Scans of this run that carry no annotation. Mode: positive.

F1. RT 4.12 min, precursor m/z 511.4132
Ion m/z & relative abundance \\
229.065 & 26 \\
232.084 & 23 \\
260.116 & 24 \\
287.053 & 25 \\
311.929 & 20 \\
312.156 & 66 \\
347.147 & 26 \\
376.270 & 33 \\
379.990 & 21 \\
395.209 & 22 \\
452.959 & 21 \\
457.397 & 35 \\
460.740 & 28 \\
466.428 & 55 \\
467.240 & 100 \\
468.099 & 23 \\
469.338 & 20 \\
475.034 & 18 \\
485.023 & 46 \\
490.744 & 24 \\
491.803 & 47 \\
493.097 & 29 \\

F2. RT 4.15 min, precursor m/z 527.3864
Ion m/z & relative abundance \\
245.000 & 29 \\
295.056 & 98 \\
304.897 & 31 \\
311.240 & 30 \\
318.053 & 63 \\
331.178 & 36 \\
335.959 & 30 \\
391.272 & 35 \\
395.023 & 45 \\
421.083 & 34 \\
468.159 & 40 \\
479.491 & 33 \\
479.748 & 34 \\
483.191 & 81 \\
489.864 & 60 \\
493.984 & 48 \\
501.025 & 48 \\
508.066 & 63 \\
509.141 & 50 \\
510.112 & 71 \\
511.232 & 100 \\
517.145 & 54 \\

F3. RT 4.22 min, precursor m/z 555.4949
Ion m/z & relative abundance \\
199.164 & 17 \\
215.138 & 12 \\
230.010 & 29 \\
247.032 & 14 \\
310.959 & 12 \\
361.053 & 20 \\
379.171 & 17 \\
414.991 & 25 \\
449.203 & 27 \\
467.133 & 12 \\
491.184 & 25 \\
492.308 & 13 \\
493.252 & 56 \\
504.149 & 18 \\
511.214 & 100 \\
512.212 & 16 \\
519.366 & 15 \\
519.931 & 15 \\
523.491 & 17 \\
526.147 & 17 \\
537.425 & 27 \\
539.190 & 15 \\

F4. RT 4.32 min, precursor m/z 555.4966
Ion m/z & relative abundance \\
222.116 & 60 \\
244.022 & 53 \\
318.116 & 55 \\
354.990 & 43 \\
374.085 & 34 \\
409.022 & 76 \\
433.206 & 61 \\
441.991 & 37 \\
449.245 & 76 \\
465.052 & 33 \\
470.898 & 55 \\
491.246 & 75 \\
494.108 & 63 \\
511.042 & 100 \\
511.273 & 92 \\
520.944 & 52 \\
523.682 & 73 \\
524.088 & 39 \\
536.078 & 43 \\
537.162 & 60 \\
538.183 & 56 \\
544.642 & 72 \\

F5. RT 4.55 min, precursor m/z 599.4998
Ion m/z & relative abundance \\
229.928 & 43 \\
252.053 & 62 \\
395.116 & 66 \\
423.116 & 57 \\
457.154 & 48 \\
464.959 & 51 \\
468.186 & 55 \\
475.209 & 46 \\
505.425 & 43 \\
520.285 & 51 \\
537.207 & 58 \\
541.169 & 84 \\
552.846 & 56 \\
554.273 & 58 \\
554.806 & 46 \\
555.169 & 42 \\
555.357 & 54 \\
556.807 & 66 \\
580.088 & 73 \\
582.493 & 51 \\
583.130 & 100 \\
589.334 & 47 \\

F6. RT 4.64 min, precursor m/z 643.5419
Ion m/z & relative abundance \\
313.116 & 20 \\
314.023 & 33 \\
429.257 & 25 \\
440.084 & 24 \\
447.225 & 100 \\
472.048 & 23 \\
535.921 & 46 \\
540.647 & 39 \\
557.741 & 22 \\
570.053 & 32 \\
574.147 & 32 \\
581.491 & 27 \\
581.868 & 29 \\
596.693 & 22 \\
599.194 & 81 \\
600.168 & 34 \\
605.142 & 28 \\
605.495 & 32 \\
607.823 & 20 \\
611.161 & 27 \\
626.306 & 27 \\
628.522 & 64 \\

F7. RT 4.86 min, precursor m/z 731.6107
Ion m/z & relative abundance \\
226.116 & 31 \\
227.077 & 30 \\
244.078 & 100 \\
244.216 & 28 \\
488.259 & 95 \\
491.351 & 20 \\
493.055 & 22 \\
536.397 & 18 \\
580.053 & 25 \\
599.304 & 33 \\
627.276 & 22 \\
666.873 & 22 \\
685.405 & 42 \\
687.366 & 20 \\
694.076 & 33 \\
695.616 & 27 \\
701.241 & 25 \\
712.293 & 32 \\
712.773 & 24 \\
713.250 & 24 \\
714.067 & 41 \\
722.335 & 30 \\

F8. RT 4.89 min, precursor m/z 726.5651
Ion m/z & relative abundance \\
308.991 & 5 \\
327.144 & 9 \\
472.209 & 6 \\
473.183 & 9 \\
514.141 & 13 \\
514.917 & 6 \\
547.213 & 9 \\
577.247 & 13 \\
578.128 & 7 \\
613.272 & 6 \\
620.460 & 6 \\
646.367 & 8 \\
651.897 & 5 \\
684.491 & 6 \\
688.865 & 6 \\
691.189 & 10 \\
706.495 & 19 \\
708.187 & 7 \\
708.745 & 7 \\
709.334 & 100 \\
710.274 & 22 \\
724.354 & 45 \\

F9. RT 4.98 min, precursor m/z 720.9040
Ion m/z & relative abundance \\
394.266 & 5 \\
396.250 & 3 \\
412.292 & 42 \\
413.276 & 12 \\
414.308 & 7 \\
558.362 & 5 \\
574.300 & 100 \\
575.283 & 38 \\
576.305 & 40 \\
577.350 & 9 \\
704.402 & 67 \\
705.371 & 12 \\

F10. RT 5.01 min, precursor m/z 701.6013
Ion m/z & relative abundance \\
444.131 & 100 \\
444.969 & 48 \\
445.176 & 30 \\
515.164 & 28 \\
515.496 & 26 \\
528.678 & 24 \\
564.897 & 43 \\
587.125 & 25 \\
637.260 & 33 \\
638.086 & 34 \\
643.338 & 22 \\
653.989 & 24 \\
656.081 & 74 \\
664.085 & 49 \\
664.332 & 31 \\
665.129 & 25 \\
666.121 & 30 \\
668.958 & 23 \\
669.585 & 30 \\
682.172 & 40 \\
683.776 & 23 \\
684.324 & 32 \\

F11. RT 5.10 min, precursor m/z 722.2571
Ion m/z & relative abundance \\
396.283 & 2 \\
397.323 & 2 \\
414.301 & 3 \\
558.312 & 4 \\
574.309 & 3 \\
575.325 & 3 \\
576.317 & 12 \\
577.371 & 4 \\
704.400 & 100 \\
704.782 & 3 \\
705.370 & 41 \\
706.346 & 11 \\
720.357 & 5 \\

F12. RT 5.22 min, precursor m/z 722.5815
Ion m/z & relative abundance \\
260.178 & 3 \\
365.133 & 4 \\
396.322 & 6 \\
412.258 & 8 \\
414.333 & 8 \\
415.316 & 3 \\
558.346 & 4 \\
559.255 & 3 \\
574.329 & 22 \\
575.273 & 13 \\
576.243 & 27 \\
577.249 & 8 \\
637.320 & 4 \\
663.265 & 5 \\
675.397 & 3 \\
676.335 & 3 \\
702.324 & 3 \\
703.169 & 4 \\
704.365 & 100 \\
705.378 & 55 \\
706.362 & 28 \\
720.375 & 70 \\

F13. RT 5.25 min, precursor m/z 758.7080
Ion m/z & relative abundance \\
227.066 & 4 \\
344.157 & 38 \\
345.207 & 6 \\
471.090 & 2 \\
588.192 & 100 \\
589.220 & 25 \\
641.254 & 5 \\
740.329 & 3 \\
741.298 & 2 \\

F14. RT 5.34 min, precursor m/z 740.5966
Ion m/z & relative abundance \\
414.262 & 3 \\
432.311 & 37 \\
433.327 & 11 \\
593.314 & 2 \\
594.329 & 100 \\
595.299 & 40 \\
596.308 & 5 \\
695.326 & 2 \\
703.242 & 2 \\
720.372 & 14 \\
721.385 & 9 \\
722.372 & 3 \\
738.368 & 7 \\

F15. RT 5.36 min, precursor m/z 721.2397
Ion m/z & relative abundance \\
380.295 & 6 \\
381.246 & 2 \\
394.316 & 8 \\
395.299 & 2 \\
396.252 & 4 \\
412.300 & 50 \\
413.300 & 18 \\
414.321 & 16 \\
415.343 & 4 \\
574.315 & 100 \\
575.332 & 38 \\
576.331 & 49 \\
577.267 & 16 \\
592.011 & 3 \\
658.189 & 2 \\
673.039 & 3 \\
675.189 & 3 \\
696.175 & 2 \\
704.396 & 47 \\
705.372 & 21 \\

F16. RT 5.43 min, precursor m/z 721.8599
Ion m/z & relative abundance \\
338.253 & 2 \\
380.239 & 5 \\
381.262 & 4 \\
394.233 & 6 \\
395.255 & 4 \\
396.297 & 7 \\
397.335 & 2 \\
412.309 & 48 \\
413.318 & 15 \\
414.301 & 38 \\
415.286 & 7 \\
558.310 & 2 \\
574.327 & 65 \\
575.326 & 36 \\
576.325 & 100 \\
577.303 & 39 \\
578.295 & 9 \\
690.354 & 4 \\
703.372 & 2 \\
704.394 & 60 \\
705.407 & 20 \\

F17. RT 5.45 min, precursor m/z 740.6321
Ion m/z & relative abundance \\
412.291 & 2 \\
414.288 & 4 \\
431.311 & 8 \\
432.332 & 42 \\
433.355 & 11 \\
593.367 & 3 \\
594.320 & 100 \\
595.348 & 31 \\
596.376 & 8 \\
720.369 & 25 \\
721.281 & 9 \\
722.385 & 6 \\
738.383 & 6 \\

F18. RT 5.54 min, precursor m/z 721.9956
Ion m/z & relative abundance \\
380.293 & 3 \\
394.227 & 3 \\
396.308 & 9 \\
397.218 & 2 \\
398.387 & 2 \\
412.299 & 27 \\
413.298 & 7 \\
414.330 & 36 \\
415.248 & 6 \\
574.307 & 47 \\
575.297 & 13 \\
576.321 & 100 \\
577.334 & 24 \\
578.366 & 7 \\
650.949 & 7 \\
651.917 & 5 \\
690.284 & 2 \\
704.377 & 26 \\
705.388 & 12 \\
720.360 & 65 \\

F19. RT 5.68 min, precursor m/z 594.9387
Ion m/z & relative abundance \\
308.931 & 48 \\
337.929 & 17 \\
343.263 & 20 \\
390.241 & 15 \\
395.178 & 21 \\
431.523 & 26 \\
440.366 & 19 \\
462.211 & 20 \\
481.039 & 20 \\
535.305 & 36 \\
547.202 & 19 \\
550.915 & 21 \\
554.219 & 25 \\
555.564 & 18 \\
562.122 & 16 \\
564.728 & 19 \\
569.616 & 18 \\
575.202 & 18 \\
577.060 & 37 \\
577.255 & 100 \\
578.202 & 18 \\
579.391 & 19 \\

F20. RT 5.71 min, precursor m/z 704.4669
Ion m/z & relative abundance \\
364.292 & 3 \\
378.303 & 5 \\
379.313 & 4 \\
381.128 & 3 \\
396.310 & 41 \\
397.384 & 7 \\
446.990 & 3 \\
541.211 & 3 \\
558.322 & 100 \\
559.357 & 44 \\
560.369 & 10 \\
605.678 & 5 \\
606.522 & 3 \\
641.542 & 3 \\
645.744 & 3 \\
659.326 & 3 \\
662.943 & 11 \\
663.865 & 5 \\
674.615 & 4 \\
681.397 & 3 \\
687.249 & 5 \\
693.954 & 3 \\

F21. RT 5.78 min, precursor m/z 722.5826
Ion m/z & relative abundance \\
378.292 & 39 \\
379.279 & 16 \\
380.274 & 4 \\
381.238 & 4 \\
396.284 & 11 \\
398.329 & 18 \\
399.407 & 6 \\
412.317 & 10 \\
414.290 & 39 \\
415.300 & 13 \\
416.274 & 5 \\
558.366 & 5 \\
560.356 & 4 \\
574.329 & 9 \\
575.320 & 6 \\
576.331 & 100 \\
577.307 & 41 \\
578.318 & 22 \\
704.402 & 74 \\
705.360 & 36 \\
706.338 & 9 \\
720.390 & 35 \\

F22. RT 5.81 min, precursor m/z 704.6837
Ion m/z & relative abundance \\
364.284 & 16 \\
378.280 & 4 \\
379.405 & 5 \\
380.319 & 4 \\
381.361 & 4 \\
396.345 & 33 \\
397.377 & 4 \\
398.300 & 20 \\
543.269 & 3 \\
558.318 & 100 \\
559.338 & 35 \\
560.363 & 26 \\
634.855 & 7 \\
635.033 & 6 \\
640.017 & 3 \\
640.347 & 3 \\
641.167 & 3 \\
675.897 & 3 \\
684.857 & 3 \\
685.264 & 3 \\
688.252 & 14 \\
689.234 & 9 \\

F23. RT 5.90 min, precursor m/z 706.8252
Ion m/z & relative abundance \\
380.304 & 5 \\
381.307 & 2 \\
398.328 & 33 \\
399.316 & 8 \\
560.335 & 100 \\
561.327 & 36 \\
562.336 & 7 \\

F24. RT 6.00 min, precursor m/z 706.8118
Ion m/z & relative abundance \\
366.283 & 3 \\
380.270 & 4 \\
398.320 & 32 \\
399.299 & 7 \\
560.339 & 100 \\
561.352 & 32 \\
562.297 & 8 \\

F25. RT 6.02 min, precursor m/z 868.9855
Ion m/z & relative abundance \\
380.364 & 6 \\
398.329 & 54 \\
399.333 & 16 \\
400.311 & 2 \\
560.371 & 7 \\
561.362 & 4 \\
706.423 & 100 \\
707.398 & 42 \\
708.411 & 12 \\
722.418 & 93 \\
723.386 & 40 \\
724.375 & 11 \\
866.463 & 6 \\

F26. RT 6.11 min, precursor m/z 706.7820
Ion m/z & relative abundance \\
380.303 & 3 \\
398.354 & 34 \\
399.334 & 9 \\
560.343 & 100 \\
561.335 & 44 \\
562.352 & 8 \\

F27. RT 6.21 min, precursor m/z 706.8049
Ion m/z & relative abundance \\
380.355 & 2 \\
398.289 & 30 \\
399.333 & 9 \\
560.357 & 100 \\
561.316 & 41 \\
562.318 & 8 \\

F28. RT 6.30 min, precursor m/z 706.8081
Ion m/z & relative abundance \\
380.331 & 5 \\
398.312 & 36 \\
399.318 & 12 \\
560.315 & 100 \\
561.331 & 42 \\
562.352 & 7 \\
704.390 & 5 \\

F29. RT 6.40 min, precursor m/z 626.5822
Ion m/z & relative abundance \\
298.138 & 22 \\
311.200 & 6 \\
329.295 & 6 \\
366.262 & 6 \\
381.229 & 28 \\
382.229 & 15 \\
383.257 & 26 \\
399.216 & 13 \\
400.205 & 8 \\
411.235 & 8 \\
449.284 & 6 \\
466.391 & 5 \\
467.271 & 6 \\
484.280 & 9 \\
494.304 & 40 \\
495.268 & 11 \\
512.269 & 15 \\
513.244 & 14 \\
590.366 & 8 \\
608.325 & 100 \\
609.320 & 44 \\
610.305 & 9 \\

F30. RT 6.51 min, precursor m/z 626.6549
Ion m/z & relative abundance \\
227.171 & 5 \\
298.167 & 18 \\
311.245 & 5 \\
329.142 & 8 \\
381.193 & 25 \\
382.197 & 10 \\
383.286 & 22 \\
399.284 & 6 \\
400.215 & 9 \\
411.238 & 8 \\
449.269 & 5 \\
467.275 & 6 \\
468.188 & 6 \\
494.265 & 36 \\
495.340 & 9 \\
512.233 & 15 \\
513.258 & 14 \\
590.268 & 5 \\
607.285 & 20 \\
608.336 & 100 \\
609.359 & 27 \\
610.326 & 5 \\

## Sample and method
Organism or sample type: Fungi
MS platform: amaZon X
Study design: Crude extracts of many fungal strains isolated from plant root endosphere were profiled by UPLC-ESI-MS/MS for chemotaxonomy. Each run is a different strain in pure culture.
Preparation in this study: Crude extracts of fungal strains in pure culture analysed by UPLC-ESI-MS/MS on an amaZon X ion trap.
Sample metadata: material: crude extract of pure fungal culture; setting: root endosphere isolate; method: UPLC-ESI-MS/MS, amaZon X
Project: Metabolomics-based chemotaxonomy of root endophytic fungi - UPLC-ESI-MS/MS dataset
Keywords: Endophytes, Fungi
